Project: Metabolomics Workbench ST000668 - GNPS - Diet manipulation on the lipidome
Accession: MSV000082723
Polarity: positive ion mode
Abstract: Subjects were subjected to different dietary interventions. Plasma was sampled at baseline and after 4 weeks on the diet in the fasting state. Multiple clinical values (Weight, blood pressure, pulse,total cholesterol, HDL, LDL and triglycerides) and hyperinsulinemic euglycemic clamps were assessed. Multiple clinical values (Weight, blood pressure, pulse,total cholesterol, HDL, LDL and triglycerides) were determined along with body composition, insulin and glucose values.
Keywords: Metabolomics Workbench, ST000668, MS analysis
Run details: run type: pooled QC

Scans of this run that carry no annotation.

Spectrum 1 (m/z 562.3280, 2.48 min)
m/z	146.9818	341.3046	487.2794	503.2552	545.4037	546.3527	562.3253
Abundance	3	8	76	4	3	100	23

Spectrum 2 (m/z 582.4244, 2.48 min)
m/z	184.0724	341.3036	487.2790	503.2524	506.3598	524.3708	546.3524	562.3250	582.4232
Abundance	12	5	54	6	6	100	75	34	12

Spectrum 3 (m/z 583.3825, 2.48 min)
m/z	184.0730	219.1744	487.2784	506.3611	524.3708	525.3736	546.3513	562.3229	583.3850
Abundance	9	100	19	4	64	17	28	13	52

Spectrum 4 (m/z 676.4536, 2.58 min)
m/z	184.0725	616.1769	659.2861	676.4549
Abundance	3	5	100	11

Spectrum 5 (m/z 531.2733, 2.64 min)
m/z	119.0853	133.0644	195.1218	263.1268	391.3395	397.2013	408.3672	411.1803	501.3747	531.2712
Abundance	100	17	43	8	29	8	19	5	27	71

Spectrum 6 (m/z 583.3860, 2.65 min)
m/z	184.0725	195.1221	219.1740	263.1276	391.3426	397.2020	408.3663	501.3740	531.2720	533.2773	550.3852	583.3829
Abundance	8	5	100	4	10	4	7	12	51	10	32	44

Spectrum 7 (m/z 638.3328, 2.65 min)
m/z	219.1742	337.0246	391.3407	393.0865	394.0891	501.3733	525.1796	526.1821	531.2734	533.2787	550.3849	581.2416	582.2461	583.3852	621.3090
Abundance	37	6	3	5	4	4	8	24	18	4	13	14	100	23	8

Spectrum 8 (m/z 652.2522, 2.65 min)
m/z	184.0719	337.0235	393.0823	394.0878	525.1773	526.1809	581.2404	582.2436	583.3802	621.3065	638.3048	650.4354
Abundance	8	4	3	4	6	21	8	53	5	5	100	20

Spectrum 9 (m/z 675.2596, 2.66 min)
m/z	184.0730	394.0891	525.1806	526.1830	581.2433	582.2450	583.3806	621.3048	635.2875	637.3018	638.3073	650.4389	652.4481	675.2592
Abundance	4	3	4	11	6	38	3	3	3	3	71	13	2	100

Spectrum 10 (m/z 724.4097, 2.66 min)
m/z	88.1131	526.1805	581.2391	582.2427	637.3010	638.3064	650.4365	675.2589	724.4083
Abundance	21	2	1	7	1	13	2	34	100

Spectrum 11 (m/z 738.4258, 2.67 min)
m/z	102.1285	637.3030	638.3085	675.2596	724.4069	738.4177
Abundance	9	7	5	14	100	40

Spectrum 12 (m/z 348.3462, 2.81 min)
m/z	57.0734	67.0581	71.0866	71.0929	123.1183	239.2322	313.2709	313.2881	331.2859
Abundance	44	8	15	5	3	12	100	16	44

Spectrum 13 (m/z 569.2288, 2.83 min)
m/z	119.0851	133.0647	263.1281	307.1179	313.2746	397.2004	411.1779	508.3734	531.2728	569.2274
Abundance	13	8	11	4	3	10	7	9	100	15

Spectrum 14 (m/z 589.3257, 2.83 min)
m/z	59.0627	263.1286	313.2710	397.1998	411.1786	508.3763	531.2723	569.2302	589.3264
Abundance	60	6	4	8	4	9	100	22	64

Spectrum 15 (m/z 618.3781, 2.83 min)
m/z	88.1126	263.1283	299.2577	317.2652	397.2002	411.1788	508.3740	531.2725	562.4855	569.2278	579.4939	589.3244	597.4479	618.3778
Abundance	33	5	4	3	5	4	5	100	4	23	6	73	35	36

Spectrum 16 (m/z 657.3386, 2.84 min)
m/z	337.0244	393.0875	469.1164	525.1790	531.2726	569.2295	581.2418	589.3259	597.4506	618.3748	618.4814	637.3057	640.3123	657.3409
Abundance	6	6	4	17	22	5	65	18	9	11	6	100	11	3

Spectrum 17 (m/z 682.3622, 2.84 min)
m/z	525.1806	531.2734	581.2414	589.3246	597.4511	618.3768	637.3049	640.3121	659.2864	682.3619
Abundance	6	7	24	5	3	5	48	7	100	93

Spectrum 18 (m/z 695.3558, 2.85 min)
m/z	59.0630	525.1793	531.2734	581.2405	589.3276	637.3026	640.3152	659.2851	682.3605	695.3561
Abundance	19	7	4	24	3	45	4	68	100	69

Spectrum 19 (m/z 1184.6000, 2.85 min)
m/z	525.1790	531.2739	548.3038	581.2413	589.3223	637.3026	640.3107	654.3286	659.2859	682.3603	695.3574	1184.5994
Abundance	7	52	3	22	5	55	6	8	69	100	90	25

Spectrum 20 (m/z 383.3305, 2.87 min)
m/z	133.0812	135.1202	151.0952	165.1575	226.2203	247.2410	265.2483	282.2791	282.3010	347.3071	347.3169	364.3411	369.2966	383.3273
Abundance	3	13	100	5	4	11	18	93	7	13	17	18	58	33

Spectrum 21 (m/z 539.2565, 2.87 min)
m/z	121.0259	131.0895	149.0221	151.0949	159.0798	167.0323	184.0692	191.0638	247.2408	261.1491	265.2505	279.1593	282.2791	347.3144	364.3390	369.2950	369.3392	383.3301	391.2843	395.3022	539.2524
Abundance	4	6	100	21	8	14	5	6	10	3	5	5	39	15	6	30	3	31	9	4	14

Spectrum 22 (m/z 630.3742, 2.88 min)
m/z	119.0861	245.2262	263.1258	263.2375	281.2451	299.2567	317.2668	397.2042	411.1783	531.2714	553.2531	554.2734	561.4966	576.3280	579.4977	597.5099	614.5396	630.3758
Abundance	4	7	10	10	21	34	31	9	4	100	38	3	3	39	11	7	4	7

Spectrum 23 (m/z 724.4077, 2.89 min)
m/z	88.1124	245.2249	263.1273	263.2372	281.2446	299.2566	317.2637	397.1965	411.1747	531.2722	553.2526	554.2556	561.4863	576.3287	576.3522	579.4916	597.5050	614.5244	630.3808	642.5571	724.4062
Abundance	23	8	7	10	25	34	28	8	6	100	46	3	9	35	4	13	8	8	21	18	96

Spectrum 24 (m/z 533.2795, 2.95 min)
m/z	119.0859	120.0890	121.0914	133.0668	184.0722	239.1545	283.1750	294.3179	312.3257	423.2729	448.3259	466.3195	466.3389	466.3908	510.3563	510.3887	533.2780
Abundance	39	28	3	10	19	5	6	20	8	3	11	21	19	7	16	100	25

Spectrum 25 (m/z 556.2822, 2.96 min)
m/z	117.0703	119.0858	133.0640	159.0798	184.0728	223.0631	225.0609	231.0763	253.1243	287.0023	294.3144	312.3253	355.0742	356.0671	357.0639	371.0983	373.0995	466.3276	466.4075	483.1903	510.3878	521.1286	533.2782	533.3289	533.4487	539.1553	539.2523	556.2741
Abundance	3	4	5	29	7	6	4	6	3	4	10	5	5	4	8	11	13	29	5	7	100	3	28	4	5	3	82	10

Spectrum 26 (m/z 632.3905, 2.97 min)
m/z	102.1281	151.0747	373.1006	417.3711	433.3698	466.3202	482.3761	483.1846	510.3864	533.2794	539.2512	556.2612	557.3793	584.3090	609.4008	610.4293	610.4751	626.3584	632.3826
Abundance	8	7	6	46	9	4	4	4	19	6	34	4	19	16	9	54	7	100	26

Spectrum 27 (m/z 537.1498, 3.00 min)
m/z	59.0620	73.0457	123.0931	128.9782	135.0616	147.0153	159.0197	184.0709	185.0741	211.0157	215.0871	223.0648	223.0716	229.0271	269.1515	283.1653	287.1412	299.0638	300.0655	303.0227	355.0684	359.0416	371.0996	373.0744	403.1957	403.2255	425.0951	435.2751	453.0015	463.2678	476.8813	481.1598	504.1213	519.3967	519.4449	537.1559
Abundance	21	11	7	5	48	5	4	25	9	28	6	27	6	13	14	4	11	21	22	8	37	29	100	8	17	13	7	9	9	14	14	66	10	5	44	23

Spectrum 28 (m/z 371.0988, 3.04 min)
m/z	57.0720	59.0620	73.0499	88.1130	91.0620	131.0851	147.0617	167.0565	180.9531	181.1225	247.1239	267.0001	268.9792	285.0088	299.0609	303.0280	310.3214	326.1696	326.2984	330.2568	353.3219	354.2165	354.3387	354.3507	355.0672	371.0979
Abundance	6	72	24	27	4	5	17	9	11	8	9	36	46	61	21	38	14	7	11	4	11	4	11	8	100	31

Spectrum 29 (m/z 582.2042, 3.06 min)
m/z	59.0624	177.1256	184.0705	223.0640	268.9810	285.0100	297.0859	299.0569	299.0746	303.0197	326.2873	345.0632	354.3383	355.0697	371.1001	371.1301	371.2058	371.2455	371.3138	373.0803	415.1263	481.1554	499.2226	503.1083	519.1384	524.3580	529.4050	529.4601	537.1470	546.4919	547.4326	564.3798	565.4440	565.4835	580.3445	582.2072
Abundance	1	2	1	3	1	3	2	3	1	5	2	2	2	12	22	1	2	4	2	4	4	2	1	1	2	2	1	1	2	1	2	1	2	2	1	100

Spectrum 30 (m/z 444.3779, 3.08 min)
m/z	59.0623	276.2647	301.1343	301.1450	341.2307	342.2427	360.2502	413.2610	413.2790	413.3838	444.3815
Abundance	100	5	4	8	19	24	14	29	12	9	19

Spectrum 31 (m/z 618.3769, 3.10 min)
m/z	88.1126	245.2249	263.2364	281.2461	299.2568	317.2671	419.1841	531.2771	553.2539	561.4855	579.4963	597.5080	614.5328	618.3763
Abundance	4	4	6	13	21	17	4	17	100	6	12	9	4	7

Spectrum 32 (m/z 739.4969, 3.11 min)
m/z	219.1722	263.2359	281.2467	299.2586	317.2677	531.2697	553.2549	553.4221	561.4872	579.4971	597.5051	614.4474	614.5334	618.1874	618.3339	618.3757	618.4778	739.4954
Abundance	4	4	8	12	12	14	100	4	4	9	8	4	4	5	8	12	27	50

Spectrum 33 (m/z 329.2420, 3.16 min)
m/z	285.2805	327.0811	327.1954	327.2787	327.2930	327.3205	329.2413
Abundance	11	21	6	46	86	16	100

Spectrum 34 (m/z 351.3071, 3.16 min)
m/z	99.0644	233.0396	271.2533	284.2956	302.3045	327.0775	327.2061	327.2890	329.2426	329.2927	345.2227	351.3069
Abundance	2	1	1	2	5	4	2	26	28	3	1	100

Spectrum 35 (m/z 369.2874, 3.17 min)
m/z	253.2515	271.2620	327.2893	329.2395	345.3003	351.3072	362.3238	369.2857
Abundance	19	6	100	5	51	42	7	33

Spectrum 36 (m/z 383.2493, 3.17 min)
m/z	235.2414	253.2509	271.2624	323.2267	327.2883	329.2428	341.2357	345.3006	351.3082	359.2475	362.3290	369.2870	383.2524
Abundance	3	18	8	4	100	7	20	53	33	13	6	54	11

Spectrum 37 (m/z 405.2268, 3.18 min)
m/z	149.0230	167.0326	209.0842	235.2483	253.2507	327.2886	329.2359	341.2357	345.2990	351.3075	351.3438	359.2520	362.3262	369.2890	383.2573	383.2802	383.3314	391.2748	391.3213	401.2971
Abundance	100	11	5	3	8	66	4	32	36	27	4	16	5	35	13	6	19	4	5	10

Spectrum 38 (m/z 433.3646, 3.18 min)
m/z	119.0851	149.0222	167.0317	191.0719	191.0795	209.0808	235.2405	253.2508	279.1577	327.2875	327.3101	329.2504	338.2085	341.2347	341.2548	345.2986	351.3040	359.2349	359.2502	362.3220	367.2816	369.2902	383.2523	383.2758	383.2956	383.3286	391.2841	401.2553	401.2943	405.2321	405.2990	405.3795	433.3633
Abundance	6	87	19	6	4	9	4	10	19	100	6	5	4	35	4	77	46	9	18	20	7	79	12	8	5	32	24	4	9	17	4	9	31

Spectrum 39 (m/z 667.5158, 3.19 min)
m/z	219.1734	341.2373	359.2428	559.4717	580.3698	597.3984	607.4942	667.5149
Abundance	100	6	3	7	4	44	8	15

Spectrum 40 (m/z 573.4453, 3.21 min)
m/z	323.2247	327.2208	327.2368	341.2334	345.2246	345.2398	347.2552	359.2433	369.2634	383.2443	383.2681	383.2881	387.2731	401.2605	401.2868	443.2623	443.3375	573.4454
Abundance	15	21	15	100	13	10	5	46	7	19	4	6	6	25	4	13	37	74
